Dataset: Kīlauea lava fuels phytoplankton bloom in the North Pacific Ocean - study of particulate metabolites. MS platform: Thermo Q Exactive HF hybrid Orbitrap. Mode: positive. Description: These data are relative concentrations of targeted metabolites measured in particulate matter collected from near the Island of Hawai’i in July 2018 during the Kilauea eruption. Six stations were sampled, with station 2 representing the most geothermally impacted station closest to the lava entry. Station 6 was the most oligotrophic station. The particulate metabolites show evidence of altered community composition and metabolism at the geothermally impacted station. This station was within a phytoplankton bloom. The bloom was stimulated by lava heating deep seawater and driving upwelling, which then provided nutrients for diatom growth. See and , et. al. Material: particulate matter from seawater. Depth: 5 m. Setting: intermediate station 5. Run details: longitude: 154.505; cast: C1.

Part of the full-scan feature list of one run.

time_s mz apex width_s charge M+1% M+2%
566 151.0051 3.6e4 18 - - -
567 327.0078 1.7e5 3 - - -
567 368.0345 1.4e5 3 - - -
567 222.6065 6.1e4 7 - - -
567 114.0174 3.9e4 19 - - -
567 288.2532 1.7e5 4 1 17 -
567 329.0061 8.0e4 3 - - -
567 370.0326 6.6e4 3 - - -
568 209.0766 8.9e4 4 - - -
568 99.0140 3.4e4 12 - - -
569 102.0917 8.8e4 3 - - -
569 183.9885 3.3e4 7 - - -
569 95.0496 1.4e5 1 - - -
569 111.5220 3.8e4 1 - - -
569 288.2896 1.7e5 3 1 18 -
570 111.0205 4.6e5 12 - - -
570 208.1331 5.0e4 121 - - -
570 244.2635 3.3e4 4 - - -
570 101.7688 3.7e4 18 - - -
571 98.5124 3.6e5 43 - - -
571 124.0413 1.4e5 12 - - -
571 239.1277 6.2e4 3 - - -
571 197.0201 5.7e4 18 - - -
572 102.0916 7.2e4 2 - - -
572 211.1692 5.4e4 6 - - -
573 188.5634 1.9e5 5 - - -
573 102.0916 7.8e4 2 - - -
574 125.0380 1.5e5 7 - - -
574 333.2059 7.4e4 3 - - -
575 223.0635 4.7e4 3 - - -
575 111.5222 4.6e4 7 - - -
575 415.2115 6.7e5 3 1 29 5
575 432.2382 4.3e5 3 1 29 4
575 460.2694 2.7e5 3 1 37 -
575 209.0767 9.2e4 12 - - -
575 437.1935 5.3e4 3 - - -
576 110.5220 6.1e5 545 - - -
576 156.9906 1.5e5 2 - - -
576 102.0916 8.9e4 2 - - -
576 119.0857 5.7e4 4 - - -
576 297.2424 4.3e4 4 - - -
576 281.1383 3.4e4 4 - - -
577 328.1417 1.1e5 4 2 41 -
577 655.2763 3.4e4 2 - - -
577 95.0496 1.6e5 9 - - -
577 102.0424 5.7e4 11 - - -
578 258.2792 1.9e5 3 1 18 -
578 156.9906 1.6e5 5 - - -
578 251.1641 8.6e4 3 - - -
578 288.2896 2.6e5 3 1 18 -
578 111.5222 4.9e4 4 - - -
578 102.0917 1.0e5 4 - - -
578 102.0263 4.7e4 4 - - -
578 97.5148 3.6e4 15 - - -
580 124.0425 1.3e5 1 - - -
580 141.9834 4.7e4 36 - - -
580 196.5496 4.7e4 8 - - -
581 140.0149 8.7e4 361 - - -
581 293.2109 4.8e4 3 - - -
581 220.0788 3.7e4 14 - - -
581 183.9884 3.3e4 6 - - -
581 275.1640 5.4e4 2 - - -
581 102.3006 3.3e4 6 - - -
582 209.0765 8.3e4 2 - - -
582 233.1899 7.8e4 5 - - -
582 102.0916 7.6e4 3 - - -
582 257.1535 4.6e4 3 - - -
582 200.9911 3.4e4 5 - - -
582 103.9559 2.0e5 24 - - -
583 131.5336 3.1e5 252 - - -
583 282.2063 3.9e4 3 - - -
583 113.5176 3.5e4 4 - - -
584 214.2529 6.8e4 4 - - -
584 107.0495 3.6e4 122 - - -
584 325.2008 5.6e4 3 - - -
584 111.0205 4.0e5 1 - - -
584 167.5483 6.2e4 10 - - -
585 113.9639 3.0e5 33 - - -
585 149.0597 8.1e4 4 - - -
585 337.1045 4.3e4 3 - - -
585 218.1570 3.7e4 19 - - -
585 200.9904 3.3e4 3 - - -
586 129.0404 5.8e4 66 - - -
586 222.6076 5.1e4 3 - - -
586 141.9835 4.3e4 33 - - -
587 125.0380 1.6e5 112 - - -
588 209.0767 6.7e4 4 - - -
588 197.0201 5.4e4 10 - - -
588 102.0423 4.9e4 11 - - -
588 293.2110 4.1e4 3 - - -
588 188.5634 1.7e5 8 - - -
588 156.9906 1.5e5 7 - - -
588 222.6059 6.0e4 16 - - -
588 332.2795 4.9e4 3 - - -
588 131.0350 4.2e4 21 - - -
588 95.0443 2.9e5 4 - - -
589 95.0496 1.5e5 30 - - -
589 102.0917 1.1e5 6 - - -
589 111.5222 5.2e4 11 - - -
589 297.2424 3.8e4 4 - - -
589 154.0049 5.8e4 331 - - -
590 111.0205 4.3e5 8 - - -
590 209.0767 7.4e4 10 - - -
590 102.0917 8.2e4 2 - - -
590 102.0259 5.0e4 11 - - -
592 280.1907 2.3e5 3 1 18 -
592 156.9906 1.5e5 3 - - -
592 179.1430 3.7e4 3 - - -
593 234.1619 3.9e4 3 - - -
593 267.1719 3.7e4 3 - - -
594 98.5125 3.5e5 137 - - -
594 188.5634 1.7e5 10 - - -
594 222.6074 5.3e4 3 - - -
594 209.1536 3.7e4 9 - - -
594 111.0204 3.7e5 2 - - -
594 95.0443 3.3e5 11 - - -
595 131.0350 3.4e4 3 - - -
595 123.5506 1.0e5 126 - - -
595 102.0916 8.8e4 1 - - -
595 200.2008 7.4e4 4 - - -
596 158.9810 2.1e5 642 - - -
596 200.9910 3.3e4 8 - - -
596 111.0205 4.3e5 4 - - -
596 101.7689 3.3e4 19 - - -
596 222.6057 5.9e4 11 - - -
596 102.0424 4.9e4 8 - - -
598 115.0590 3.4e4 26 - - -
599 156.9906 1.5e5 6 - - -
599 169.0087 5.9e4 23 - - -
599 181.0414 3.8e4 97 - - -
599 102.0424 6.0e4 6 - - -
600 111.0205 4.4e5 6 - - -
600 111.5219 4.1e4 3 - - -
600 274.0354 3.6e4 5 - - -
601 188.5634 2.0e5 3 - - -
601 167.5484 6.6e4 27 - - -
601 122.5580 3.5e4 11 - - -
601 102.0257 5.0e4 12 - - -
601 319.9367 4.1e4 37 - - -
601 99.0141 3.3e4 15 - - -
602 209.0766 8.8e4 4 - - -
602 302.3054 2.4e5 4 1 21 -
602 102.0262 7.3e4 13 - - -
602 315.1956 7.3e4 3 - - -
602 122.5363 4.5e4 27 - - -
603 188.5634 1.7e5 6 - - -
603 122.5582 3.4e4 8 - - -
603 209.0766 6.3e4 2 - - -
604 323.8832 8.5e4 342 - - -
604 304.6903 3.6e4 7 - - -
604 102.0917 9.7e4 4 - - -
604 111.5217 4.5e4 5 - - -
605 156.9906 1.6e5 6 - - -
605 279.1592 1.2e5 4 1 18 -
605 190.0499 6.0e4 5 - - -
605 266.8843 5.1e4 136 - - -
605 222.6070 5.8e4 5 - - -
605 200.9911 3.7e4 5 - - -
605 131.0350 3.4e4 17 - - -
606 102.0426 5.9e4 8 - - -
606 111.0205 4.2e5 8 - - -
606 109.5219 1.9e5 184 - - -
606 213.9829 8.2e5 528 - - -
607 103.9559 1.9e5 9 - - -
607 269.2111 1.9e5 3 1 16 -
607 155.1066 7.0e4 3 - - -
607 223.2056 5.4e4 3 - - -
607 197.0201 5.2e4 8 - - -
607 251.2006 4.2e4 3 - - -
607 222.6085 4.8e4 6 - - -
607 163.0013 3.8e4 71 - - -
607 288.9388 5.6e4 109 - - -
607 111.5380 4.8e4 6 - - -
608 183.9884 3.3e4 5 - - -
608 113.9639 2.6e5 29 - - -
609 102.0917 9.5e4 2 - - -
610 111.0234 3.6e4 3 - - -
611 131.5336 3.0e5 44 - - -
611 123.5474 4.7e4 8 - - -
611 102.0917 9.7e4 3 - - -
611 124.0413 1.2e5 6 - - -
611 169.0088 5.8e4 60 - - -
611 111.5222 4.8e4 11 - - -
612 258.2792 2.1e5 3 1 20 -
613 326.8399 1.0e5 352 - - -
613 325.2373 5.7e4 3 - - -
613 124.0427 1.2e5 2 - - -
613 124.0453 4.1e4 7 - - -
615 259.1693 8.3e4 3 - - -
615 203.1066 5.0e4 4 - - -
615 221.1172 3.2e5 3 1 15 -
615 147.0440 1.8e5 3 1 11 -
615 197.0201 5.6e4 14 - - -
615 219.6069 4.7e4 3 - - -
615 240.1202 4.1e4 3 - - -
615 119.0494 3.4e4 2 - - -
615 165.0547 9.1e4 3 - - -
616 131.0351 3.4e4 10 - - -
617 103.0344 3.6e4 7 - - -
617 111.0205 4.2e5 2 - - -
